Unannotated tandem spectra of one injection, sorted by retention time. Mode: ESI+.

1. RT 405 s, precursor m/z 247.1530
         mass    norm. int.
===========================
     124.0638          1000
     148.0663           262
     154.0527           101
     165.0967            95
     120.0580            84
     107.0351            67
     125.0671            46
      83.0327            27
     172.0875            20

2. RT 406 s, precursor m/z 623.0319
         mass    norm. int.
===========================
     540.0040          1000
     623.0322           874
     477.9851           396
     558.0164           334
     475.9893           262
     393.9634           237
     455.9826           205
     413.9713           155
     415.9659           146
     331.9452           124
     541.0041            97
     289.9323            91
     351.9510            90
     457.9796            72
     287.9359            52
     269.9250            51
     291.9268            49
     329.9497            47
     395.9599            47
     352.9388            46
     290.9177            46
     125.9682            45
     373.9568            44
     353.9474            40
     309.9396            38
     371.9585            37
     411.9781            37
     311.9361            37

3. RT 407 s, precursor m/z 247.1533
         mass    norm. int.
===========================
     124.0640          1000
     148.0653           234
     107.0359           114
     165.0938            90
     120.0578            54
     125.0668            54
      83.0328            50
      98.0352            26
     154.0541            25
      66.0033            24

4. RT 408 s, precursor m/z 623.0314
         mass    norm. int.
===========================
     540.0041          1000
     623.0314           961
     477.9849           388
     558.0148           380
     393.9641           248
     475.9904           248
     455.9831           235
     413.9710           153
     415.9661           135
     541.0063           109
     331.9439           109
     351.9528            83
     289.9327            67
     353.9473            60
     457.9780            54
     269.9266            50
     395.9607            47
     287.9351            47
     329.9496            43
     291.9272            42
     311.9364            41
     478.9856            41
     373.9545            40
     333.9417            40
     267.9285            38
     292.9112            37
     290.9149            36

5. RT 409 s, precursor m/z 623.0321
         mass    norm. int.
===========================
     540.0037          1000
     623.0319           933
     477.9852           366
     558.0151           363
     475.9889           228
     393.9648           210
     455.9835           198
     413.9706           157
     415.9669           152
     541.0062           108
     331.9453           105
     351.9503           104
     457.9779            75
     289.9347            64
     353.9477            54
     329.9485            53
     478.9833            47
     373.9579            46
     290.9174            45
     291.9276            43
     269.9261            41
     395.9610            41
     125.9686            41
     333.9407            39
     287.9357            37

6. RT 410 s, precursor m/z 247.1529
         mass    norm. int.
===========================
     124.0640          1000
     148.0660           249
     165.0943           108
     107.0352           107
     120.0579            63
     125.0698            41
      83.0330            32
     154.0516            24
     166.0975            23
      98.0320            21

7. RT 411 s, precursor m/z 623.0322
         mass    norm. int.
===========================
     540.0037          1000
     623.0317           951
     477.9846           421
     558.0164           360
     393.9637           273
     455.9834           236
     475.9894           232
     413.9713           162
     331.9447           152
     415.9661           145
     351.9529           107
     541.0059           101
     289.9322            85
     457.9789            61
     395.9605            55
     329.9476            55
     287.9354            53
     353.9473            51
     290.9156            51
     291.9286            47
     373.9553            47
     269.9245            46
     333.9417            42
     247.9175            39
     559.0173            38

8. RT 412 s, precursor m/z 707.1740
         mass    norm. int.
===========================
     707.1710          1000
     355.0622            41
     357.0629            37
     356.0573            32
     705.3843            29
     361.0240            22
     495.2505            22
     705.5198            21
     225.0418            20
     607.3907            20
     311.2894            19
     223.0546            19
     705.4659            18
     223.0761            18
     184.8701            18

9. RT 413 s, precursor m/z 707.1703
         mass    norm. int.
===========================
     707.1717          1000
     299.0473            23
     357.0584            22
     705.3698            21
     705.5125            19
     355.0641            17
     356.0592            16
     301.0498            16
     223.0462            15
     194.9826            14
     705.4716            14
     373.1011            13
     281.0432            11
     175.0195            11
     311.1418            11

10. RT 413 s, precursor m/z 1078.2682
         mass    norm. int.
===========================
    1078.2731          1000
     355.0605           188
     356.0622           185
     299.0499           108
     357.0625            81
     300.0502            77
     301.0555            67
     431.0807            64
     371.0980            62
     358.0590            61
     447.1160            53
     361.0179            50
     430.0834            49
     360.0271            47
     359.0170            46
     372.0895            42
     429.0824            38
     222.0682            37
     225.0512            35
     284.9962            34
     445.1103            33

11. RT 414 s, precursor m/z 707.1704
         mass    norm. int.
===========================
     707.1706          1000
     357.0569            27
     355.0599            25
     225.0439            23
     284.9938            20
     359.0233            17
     299.0510            16
     286.9919            16
     705.3898            15
     301.0501            14
     223.0492            14
     361.0252            13
     356.0589            12
     705.5303            11
     705.4588            11
     704.6027            10
     300.0498             9
     358.0536             9
     495.2626             8
     175.0149             8
     149.0244             8
     286.0005             7
     335.1700             7
     240.9490             7
     373.0972             7
     200.9380             7
     372.0953             7
     302.0464             7

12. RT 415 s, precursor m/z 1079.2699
         mass    norm. int.
===========================
    1077.2697          1000
    1079.2689           912
     355.0625           117
     356.0608            88
     359.0190            66
     358.0608            58
     374.0972            40
     372.0946            38
     357.0557            33
     373.0917            32
     429.0876            30
     431.0829            29
     299.0551            28
     430.0837            28

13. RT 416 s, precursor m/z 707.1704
         mass    norm. int.
===========================
     707.1700          1000
     357.0620            36
     356.0641            33
     705.5215            25
     284.9984            24
     223.0487            22
     355.0627            18
     361.0200            18
     373.0890            18
     358.0572            17
     300.0486            16
     285.9974            15
     705.4563            15
     299.0511            14
     225.0343            13
     301.0483            13
     705.3724            12
     223.0796            11
     158.9437             9
     283.0357             9
     437.2120             9
     194.9907             9
     123.0919             9
     287.0018             9
     362.0288             9

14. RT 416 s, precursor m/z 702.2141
         mass    norm. int.
===========================
     355.0600          1000
     284.9986           898
     356.0617           767
     299.0533           655
     359.0173           636
     223.0481           616
     226.9394           337
     579.5349           337
     194.9835           326
     300.0507           280
     184.8687           263
     430.0865           263
     699.5114           238
     360.0272           222
     200.9316           197
     700.4839           197
     284.8055           186
      73.0189           181
     311.2869           181
     395.2044           181

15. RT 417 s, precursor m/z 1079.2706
         mass    norm. int.
===========================
    1079.2650          1000
    1077.2714           786
     355.0623            70
     357.0581            63
     356.0642            59
     360.0282            54
     285.0016            51
     372.0976            40
     430.0819            40
     287.0008            40
     225.0267            39
     358.0679            39
     429.0858            37
     431.0819            37
     300.0531            36

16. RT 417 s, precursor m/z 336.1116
         mass    norm. int.
===========================
     336.1113          1000
     308.0807           160
     184.8727            88
      83.0588            40
      95.0579            37
     221.0977            37
     107.0620            35

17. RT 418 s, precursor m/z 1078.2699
         mass    norm. int.
===========================
    1078.2699          1000
     357.0585           153
     355.0619           141
     361.0174            92
     356.0614            89
     360.0201            85
     359.0208            81
     299.0493            78
     373.0921            74
     371.0914            72
     429.0862            50
     285.0000            48
     430.0811            42
     300.0479            42
     431.0776            35
     432.0789            35
     358.0518            32
     297.0674            30
     445.1223            29
     415.0366            26
     301.0472            25
     504.1106            25

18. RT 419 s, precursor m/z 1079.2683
         mass    norm. int.
===========================
    1077.2700          1000
    1079.2664           828
     356.0604            78
     355.0621            75
     357.0570            68
     358.0582            47
     359.0197            42
     371.0919            36
     373.0914            30
     359.0560            28
     375.0656            28
     431.0827            28
     372.0878            27
     361.0200            26

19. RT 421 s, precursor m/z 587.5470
         mass    norm. int.
===========================
     587.5478          1000
     519.2653           107
     558.0167            78
     585.4407            70
     184.8755            51
     520.2597            46
     529.4180            37
     132.9644            36
     295.1394            35
     529.4493            32
     181.0619            29
     585.3517            29

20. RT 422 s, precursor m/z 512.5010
         mass    norm. int.
===========================
     256.2506          1000
     283.2529           707
     512.5020           495
     284.2513           166
     257.2530           132
     228.2154           126
     509.2514            92
     123.0207            74
     184.8696            74
     102.0654            70
     365.1853            64
     255.2147            53
     307.1378            48

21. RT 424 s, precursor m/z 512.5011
         mass    norm. int.
===========================
     256.2502          1000
     283.2499           736
     512.5024           649
     284.2534           150
     228.2160           120
     257.2552           117
     274.2587           101
     509.2683            88
     221.0983            72
     123.0144            70
     184.8716            58
     195.0782            50

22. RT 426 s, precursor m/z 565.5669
         mass    norm. int.
===========================
     310.3008          1000
     282.2672           829
     299.2946           246
     283.2685           235
     311.3032           212
     281.2846           200
     309.3170           181
     327.3258           177
     284.2837            92
     312.3119            79
     563.3998            69
     184.8737            67
     563.3636            65
     300.2944            46
     565.5614            44
     233.1024            41
     562.4090            32
     291.1155            29

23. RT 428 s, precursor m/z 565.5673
         mass    norm. int.
===========================
     310.3008          1000
     282.2683           896
     311.3033           254
     283.2725           207
     327.3287           178
     309.3144           174
     299.2959           150
     281.2826           139
     267.2553            85
     284.2806            71
     312.3129            59
     565.5651            51
     184.8703            48
     300.2959            45
     563.4049            43
     328.3286            42
     563.4676            34
     563.3161            34
     293.1167            31
     381.1759            27

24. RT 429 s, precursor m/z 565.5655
         mass    norm. int.
===========================
     282.2678          1000
     310.3013           985
     311.3038           261
     283.2710           249
     281.2830           200
     327.3272           169
     309.3165           160
     299.2954           114
     284.2813            91
     328.3297            60
     565.5677            57
     563.3777            49
     300.2986            35
     184.8722            32
     158.9452            27
     563.3075            26
     200.9368            21
     267.2595            21

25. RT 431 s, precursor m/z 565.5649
         mass    norm. int.
===========================
     310.3008          1000
     282.2672           998
     311.3034           334
     327.3260           266
     283.2711           263
     281.2831           229
     299.2960           212
     309.3170           175
     284.2804            73
     300.2998            53
     563.3778            48
     565.5585            47
     312.3141            45
     193.0656            41
     562.3948            27
     226.9385            26
     237.0999            23
     321.1590            23
      90.9496            22

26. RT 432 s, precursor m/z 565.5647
         mass    norm. int.
===========================
     282.2678          1000
     310.3003           972
     327.3273           242
     311.3033           237
     283.2710           223
     299.2941           191
     309.3152           161
     281.2851           160
     284.2814            81
     565.5615            62
     184.8707            56
     328.3334            44
     300.3020            42
      90.9511            34
     312.3077            29
     563.3724            29
     226.9376            20
     146.9792            19
     221.1028            18
     563.3096            18
     104.9633            18

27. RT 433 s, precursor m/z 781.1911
         mass    norm. int.
===========================
     781.1890          1000
     198.9583            67
     779.5148            59
     116.1206            56
     587.5437            52
     359.0186            50
     777.5599            49
     356.0602            44
     357.0667            43
     223.0485            41
     300.0530            41
     778.5743            38
     358.0564            38
     225.0301            35
     253.0953            34
     284.9950            34
     266.9811            31
     779.3809            31

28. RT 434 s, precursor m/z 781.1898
         mass    norm. int.
===========================
     781.1903          1000
     116.1201            60
     357.0580            49
     356.0639            48
     301.0494            37
     355.0620            34
     360.0280            33
     225.0460            27
     105.0483            27
     778.5744            27
     779.5267            26
     299.0539            23
     371.1498            21
     223.0438            21

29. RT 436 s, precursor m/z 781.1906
         mass    norm. int.
===========================
     781.1904          1000
     356.0629            74
     357.0568            51
     355.0610            43
     371.0944            30
     284.9957            28
     223.0470            28
     299.0495            27
     360.0177            24
     373.0942            22
     358.0565            19
     301.0481            19
     779.5499            17
     225.0451            16
     362.0169            16
     778.5881            16
     361.0242            15
     431.0823            15
     167.0370            14
     777.5842            13
     779.4110            13
     200.9346            12
     447.1118            12
     359.0110            11

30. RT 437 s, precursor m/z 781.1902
         mass    norm. int.
===========================
     781.1910          1000
     357.0579            45
     198.9557            39
     299.0527            39
     355.0589            37
     356.0669            37
     301.0451            33
     360.0187            30
     116.1195            28
     300.0508            23
     359.0170            23
     431.0803            21
     777.4156            20
     342.0102            19
     779.5175            18
     225.0295            17
     371.0970            17
     778.5559            16
     777.5647            16

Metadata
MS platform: impact HD
Study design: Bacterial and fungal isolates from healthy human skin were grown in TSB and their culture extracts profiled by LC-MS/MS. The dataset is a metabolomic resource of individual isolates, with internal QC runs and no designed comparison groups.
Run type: pooled QC
Title: Human Skin Microbiome Isolates
Tags: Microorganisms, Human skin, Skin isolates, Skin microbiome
